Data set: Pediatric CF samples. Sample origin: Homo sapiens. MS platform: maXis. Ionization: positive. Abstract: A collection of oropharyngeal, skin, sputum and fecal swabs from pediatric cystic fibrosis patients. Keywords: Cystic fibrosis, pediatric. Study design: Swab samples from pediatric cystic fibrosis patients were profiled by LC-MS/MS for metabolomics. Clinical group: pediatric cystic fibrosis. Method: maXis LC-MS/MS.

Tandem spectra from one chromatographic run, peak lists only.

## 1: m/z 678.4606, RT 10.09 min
very strong [50-100%]:
365.135
strong [15-50%]:
165.090 293.134 337.103 366.135
medium [4-15%]:
131.069 133.084 177.106 189.072 211.167 219.120 249.108 250.106 272.225 283.262 284.260 294.148 306.134 309.239 327.200 338.108 454.765 511.373 537.479 538.515 555.396 675.477 676.598

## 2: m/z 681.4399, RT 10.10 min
very strong [50-100%]:
365.133
strong [15-50%]:
308.146 337.103
medium [4-15%]:
133.081 144.071 165.086 177.113 221.135 249.115 265.161 291.202 293.139 294.140 306.129 307.264 315.286 338.106 339.324 364.205 366.138 420.273 494.341 511.374 555.404 657.345 678.478 678.554 679.563

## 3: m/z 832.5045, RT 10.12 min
very strong [50-100%]:
309.275 537.267 639.335
strong [15-50%]:
175.129 367.030 481.207 538.272 640.338
medium [4-15%]:
115.070 117.088 157.120 233.169 279.080 291.214 323.001 351.070 397.085 407.135 409.224 423.091 425.140 435.201 447.285 453.147 509.202 509.279 611.337 829.638

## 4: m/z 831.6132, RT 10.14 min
very strong [50-100%]:
639.337
strong [15-50%]:
115.073 117.085 157.118 175.130 233.171 309.276 447.296 537.266 611.342 640.339 713.405 828.618 829.608 829.656
medium [4-15%]:
101.092 215.145 291.207 349.256 367.267 407.293 505.329 538.273 563.384 584.270 665.354 740.432 829.557

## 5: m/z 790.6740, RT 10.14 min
very strong [50-100%]:
184.070 309.277
strong [15-50%]:
311.289
medium [4-15%]:
133.081 185.072 310.279 337.105 365.132 445.236 733.507 787.536 787.584 787.951 788.463 788.532 788.622 790.674
weak [0-4%]:
149.128 207.100 283.168 283.258 284.181 292.230 312.302 366.131 735.514 786.594 787.618

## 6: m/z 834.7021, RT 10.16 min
very strong [50-100%]:
309.277
strong [15-50%]:
117.088 157.119 175.130 834.702
medium [4-15%]:
115.074 133.081 166.091 173.112 183.208 184.072 233.175 291.214 310.276 311.293 365.134 425.307 447.296 505.340 523.342 537.273 563.380 621.417 639.341 640.338 781.396 831.636 832.516

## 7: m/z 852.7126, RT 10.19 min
very strong [50-100%]:
283.262
strong [15-50%]:
284.264
medium [4-15%]:
87.039 117.086 133.080 175.131 177.111 199.135 255.223 285.269 309.273 657.480 679.482 784.589 849.499 849.620 850.497
weak [0-4%]:
250.108 315.287 371.256 415.230 501.305 509.392 781.506 811.513 848.475 850.549 850.598

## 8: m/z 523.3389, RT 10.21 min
very strong [50-100%]:
523.338
medium [4-15%]:
94.069 97.099 109.095 137.135 145.079 147.078 151.108 156.135 164.154 171.130 172.136 217.192 225.090 271.162 296.141 401.302 437.360 463.347 466.367 483.336 491.351 519.388 520.410 520.474 521.340 521.387 521.423

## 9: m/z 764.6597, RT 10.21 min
very strong [50-100%]:
283.261
strong [15-50%]:
184.070 284.266
medium [4-15%]:
133.085 309.273 337.104 762.559 764.660
weak [0-4%]:
113.057 177.106 185.075 188.098 199.165 283.174 315.288 317.169 323.258 338.106 761.450 761.513 761.561

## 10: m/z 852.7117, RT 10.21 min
very strong [50-100%]:
283.261
strong [15-50%]:
852.710
medium [4-15%]:
89.053 117.087 157.115 177.107 184.070 284.269 309.277 310.285 311.291 339.227 407.304 415.341 486.341 849.497 849.582 849.668 850.496 850.556
weak [0-4%]:
133.082 159.143 223.154 233.171 415.225 783.571 850.695 850.733

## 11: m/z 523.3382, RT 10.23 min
very strong [50-100%]:
523.337
medium [4-15%]:
111.139 123.037 153.129 172.125 175.110 209.120 233.227 321.228 365.149 520.436 521.358 521.410
weak [0-4%]:
177.088 179.111 243.127 319.217 504.423

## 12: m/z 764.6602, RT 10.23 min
very strong [50-100%]:
283.261
strong [15-50%]:
184.070 284.264
medium [4-15%]:
185.071 761.578 762.558 764.661
weak [0-4%]:
89.058 135.115 279.122 309.275 337.115 339.280 365.132 371.319 411.294 630.536 761.451 761.532 762.611

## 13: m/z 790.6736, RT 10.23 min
very strong [50-100%]:
184.069 309.276
strong [15-50%]:
165.087 311.296 787.524 788.535
medium [4-15%]:
89.055 124.996 133.080 166.096 175.091 177.107 185.074 201.108 233.169 283.179 283.266 310.278 312.292 441.354 445.233 786.511 786.607 787.601 788.609 789.021 790.670
weak [0-4%]:
337.108

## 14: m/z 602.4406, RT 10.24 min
very strong [50-100%]:
225.072 317.170 602.448
strong [15-50%]:
177.085 179.062 207.063 243.081 318.176 345.206 347.210 365.128 490.315 600.431
medium [4-15%]:
93.064 95.081 124.122 135.114 147.121 161.056 193.154 207.101 226.075 261.193 295.189 295.256 297.278 319.185 378.184

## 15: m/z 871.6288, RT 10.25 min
very strong [50-100%]:
157.119 175.132 804.545 869.653 871.627
strong [15-50%]:
115.073 117.086 159.135 186.121 215.143 233.171 244.162 271.204 273.185 291.213 309.228 360.748 389.241 407.302 679.462 708.653 790.587 796.550 805.551 868.633 868.705 869.156 869.539

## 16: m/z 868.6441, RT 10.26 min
very strong [50-100%]:
175.130 233.173 868.645
strong [15-50%]:
97.063 115.071 117.089 157.116 215.142 215.163 244.167 270.708 290.725 291.209 309.279 349.258 389.253 407.302 447.291 465.341 505.335 553.431 558.424 563.379 621.417 708.657 804.556 865.675 866.688

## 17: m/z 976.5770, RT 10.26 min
very strong [50-100%]:
976.577
strong [15-50%]:
973.646 974.613
medium [4-15%]:
177.107 216.917 219.116 274.222 311.142 342.263 370.264 391.239 466.805 513.355 523.344 533.398 594.258 621.447 633.354 707.404 713.479 808.611 883.510 890.536 903.249 943.551 972.671 973.539 974.690

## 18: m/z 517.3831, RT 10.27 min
very strong [50-100%]:
233.112
strong [15-50%]:
517.387
medium [4-15%]:
95.084 105.028 163.072 234.114 235.125 251.120 322.278
weak [0-4%]:
91.049 123.076 133.101 135.114 139.070 153.051 253.147 515.356 515.403

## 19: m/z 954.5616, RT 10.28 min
very strong [50-100%]:
951.526 952.528 954.570
strong [15-50%]:
951.699 952.100 952.580
medium [4-15%]:
173.116 231.111 231.176 284.127 309.277 331.231 337.132 345.693 357.276 557.414 568.406 849.479 871.633 873.602 950.606 950.753 950.805 950.985 951.104 951.634 951.783 952.717

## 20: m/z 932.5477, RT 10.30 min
very strong [50-100%]:
932.550
strong [15-50%]:
930.061 930.576
medium [4-15%]:
117.089 155.061 283.255 309.280 311.219 337.105 466.328 476.231 499.304 513.396 521.130 557.414 559.421 597.283 617.430 629.409 709.334 727.415 928.579 928.681 929.384 929.588 929.632 929.671 930.667

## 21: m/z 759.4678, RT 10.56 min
very strong [50-100%]:
513.365 557.390 728.410
strong [15-50%]:
133.076 177.099 184.059 221.121 249.096 293.119 514.365 558.391 728.910 729.401
medium [4-15%]:
89.049 149.082 175.087 189.064 265.150 327.181 353.196 515.367 546.257 559.398 729.911 745.368 755.930 756.501 757.511

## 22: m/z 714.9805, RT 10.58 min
very strong [50-100%]:
249.111 293.135 513.391 557.418
strong [15-50%]:
133.081 149.092 177.107 221.136 514.392 558.419
medium [4-15%]:
87.039 89.055 134.086 166.084 168.102 175.090 210.111 219.119 247.093 283.174 294.146 309.189 353.211 397.235 515.393 611.323 684.432 711.950

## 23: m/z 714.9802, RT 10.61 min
very strong [50-100%]:
177.109 513.394 557.420
strong [15-50%]:
133.082 221.133 249.112 293.138 514.400 558.419 684.423 684.923
medium [4-15%]:
89.055 99.039 113.054 149.093 163.108 175.093 178.119 210.115 219.121 295.692 353.215 413.380 515.406 644.528 711.937 712.954 713.446

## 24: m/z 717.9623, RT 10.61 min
very strong [50-100%]:
283.259 513.393
strong [15-50%]:
177.109 249.108 293.134 557.421 684.420 684.919 685.431 685.925 714.414 714.923 715.422 715.933
medium [4-15%]:
133.081 149.090 166.089 175.092 233.097 273.111 283.173 294.137 353.210 465.373 514.409 558.411 715.592 716.427

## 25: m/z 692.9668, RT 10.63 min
very strong [50-100%]:
357.276 513.392 557.419
strong [15-50%]:
133.083 149.092 166.087 177.106 221.135 243.174 249.106 283.261 293.140 294.141 299.262 353.218 358.284 514.395 558.418 625.409 662.408 662.903
medium [4-15%]:
145.045 150.094 199.124 375.291 663.409 689.496 689.930

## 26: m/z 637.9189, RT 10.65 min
very strong [50-100%]:
249.109 293.136 513.392
strong [15-50%]:
133.082 144.074 149.093 166.086 177.109 188.100 210.112 250.112 514.394 557.422 611.323
medium [4-15%]:
175.093 221.135 232.126 283.174 294.138 413.211 414.214 419.166 515.400 525.295 558.421 567.303 569.313 613.340

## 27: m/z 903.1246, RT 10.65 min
very strong [50-100%]:
900.647 903.122
strong [15-50%]:
117.086 175.130 186.121 215.143 233.172 244.163 273.184 302.206 505.333 563.379 621.418 679.459 737.499 795.540 900.145 901.149
medium [4-15%]:
157.118 206.137 302.704 331.226 360.248 389.255 447.295 506.335 680.459 738.499

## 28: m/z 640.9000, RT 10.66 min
very strong [50-100%]:
640.898
strong [15-50%]:
149.094 249.109 293.137 513.393 514.394 557.419
medium [4-15%]:
133.082 166.088 177.110 188.099 210.114 221.136 232.126 250.113 254.141 283.175 294.140 413.204 419.166 515.396 567.297 569.311 611.322 612.324 613.337 637.921 638.422

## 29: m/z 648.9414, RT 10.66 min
very strong [50-100%]:
337.102
strong [15-50%]:
133.083 149.094 177.107 249.108 293.136 513.393
medium [4-15%]:
100.043 113.054 151.093 175.130 183.096 199.125 221.135 250.118 265.165 279.130 294.145 309.195 337.219 338.109 383.345 413.386 514.403 557.428 558.414 608.653 611.336

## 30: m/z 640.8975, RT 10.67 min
very strong [50-100%]:
640.898
strong [15-50%]:
149.092 188.100 249.110 293.135 513.392 514.394 611.325
medium [4-15%]:
133.082 144.074 166.088 177.109 210.113 221.136 232.125 250.114 254.140 283.173 294.140 413.205 525.287 557.421 558.422 567.294 569.312 612.324 613.337 637.913
